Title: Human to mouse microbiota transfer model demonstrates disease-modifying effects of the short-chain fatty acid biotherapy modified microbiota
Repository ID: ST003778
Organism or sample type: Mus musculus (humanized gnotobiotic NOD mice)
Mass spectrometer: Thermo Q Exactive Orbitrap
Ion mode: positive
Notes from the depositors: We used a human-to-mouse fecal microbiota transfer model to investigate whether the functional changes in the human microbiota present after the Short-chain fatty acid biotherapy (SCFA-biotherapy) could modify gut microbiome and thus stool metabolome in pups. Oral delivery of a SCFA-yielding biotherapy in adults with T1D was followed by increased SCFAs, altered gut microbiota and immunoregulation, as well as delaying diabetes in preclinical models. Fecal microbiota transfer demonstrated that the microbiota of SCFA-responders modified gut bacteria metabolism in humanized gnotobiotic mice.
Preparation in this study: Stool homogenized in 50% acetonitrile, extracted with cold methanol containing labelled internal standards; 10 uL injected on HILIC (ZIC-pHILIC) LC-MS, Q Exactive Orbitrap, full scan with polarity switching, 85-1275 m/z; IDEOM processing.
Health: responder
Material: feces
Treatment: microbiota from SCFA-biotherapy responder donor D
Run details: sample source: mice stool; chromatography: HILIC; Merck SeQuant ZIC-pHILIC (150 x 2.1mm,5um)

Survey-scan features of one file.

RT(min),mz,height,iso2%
2.87,141.1138,1.3e6,-
2.87,121.0650,1.3e6,-
3.06,554.4789,4.9e6,-
3.06,655.5259,2.1e6,-
3.06,642.5034,1.6e6,-
3.06,543.4789,1.2e6,-
3.07,561.4886,4.8e6,-
3.07,580.5337,4.2e6,-
3.07,672.5530,2.6e6,-
3.07,571.5086,1.4e6,-
3.09,568.4946,5.8e6,-
3.09,563.5031,2.7e6,11
3.09,540.5005,2.2e6,-
3.09,540.4637,1.5e6,-
3.09,581.5300,1.5e6,-
3.09,740.5146,1.2e6,-
3.10,556.4940,3.1e6,-
3.10,576.5036,2.8e6,-
3.10,523.4736,2.2e6,10
3.10,555.4815,2.0e6,-
3.12,641.5118,3.4e6,-
3.12,592.4937,3.3e6,-
3.12,559.4730,1.8e6,-
3.12,673.5559,1.2e6,-
3.13,577.4810,2.2e6,-
3.13,611.5070,1.4e6,-
3.13,552.5016,1.4e6,-
3.15,659.5424,2.5e6,-
3.15,586.5090,1.5e6,-
3.15,570.5107,1.5e6,-
3.16,650.5363,2.3e6,-
3.16,1084.4831,1.4e6,-
3.16,614.5341,1.3e6,-
3.16,537.3212,1.2e6,-
3.18,610.1851,2.4e6,44
3.18,610.5028,2.4e6,-
3.20,658.5392,5.5e6,-
3.20,536.1667,3.9e6,-
3.20,612.5177,3.2e6,-
3.20,652.5525,2.9e6,-
3.20,537.1679,2.6e6,-
3.20,654.5663,2.6e6,-
3.20,644.5185,2.2e6,27
3.20,685.5587,2.0e6,-
3.20,656.5279,2.0e6,-
3.20,660.5572,1.9e6,-
3.20,575.4665,1.9e6,-
3.20,912.4086,1.8e6,-
3.20,591.4393,1.8e6,-
3.20,538.1662,1.7e6,-
3.20,554.5159,1.5e6,-
3.20,813.5679,1.2e6,-
3.20,558.5080,1.1e6,-
3.21,663.4536,5.3e6,-
3.21,998.4463,2.0e6,-
3.21,668.5480,1.5e6,-
3.21,796.5940,1.3e6,-
3.21,728.6073,1.2e6,-
3.21,584.5637,1.1e6,-
3.23,598.5406,5.3e6,-
3.23,569.4769,4.2e6,-
3.23,608.5263,3.3e6,-
3.23,611.4998,1.2e6,-
3.23,651.5402,1.2e6,-
3.24,491.4298,5.7e6,-
3.24,610.5441,5.5e6,17
3.24,682.5399,5.1e6,-
3.24,684.5544,4.6e6,-
3.24,447.3480,2.8e6,-
3.24,582.5095,2.7e6,-
3.24,436.3222,1.8e6,-
3.24,419.3527,1.6e6,-
3.24,686.5889,1.6e6,-
3.24,806.5691,1.6e6,-
3.24,627.4983,1.1e6,-
3.26,633.5286,3.0e6,-
3.26,570.5477,2.6e6,-
3.26,592.5340,2.3e6,-
3.26,473.3996,1.8e6,-
3.26,792.5905,1.5e6,-
3.26,450.3950,1.5e6,-
3.26,688.6102,1.3e6,-
3.26,346.2759,1.3e6,-
3.26,739.5006,1.3e6,-
3.26,391.3219,1.1e6,-
3.27,497.3242,4.6e6,-
3.27,442.3539,3.1e6,-
3.27,628.5173,1.5e6,-
3.27,433.2859,1.3e6,-
3.29,463.3795,3.3e6,-
3.29,415.3580,2.2e6,-
3.30,556.5309,2.7e6,-
3.30,165.0911,2.3e6,-
3.30,414.3223,1.7e6,-
3.30,464.4111,1.7e6,-
3.30,480.4063,1.5e6,-
3.30,425.3784,1.2e6,-
3.32,427.3577,3.4e6,-
3.32,431.3534,2.1e6,-
3.32,782.5688,1.8e6,-
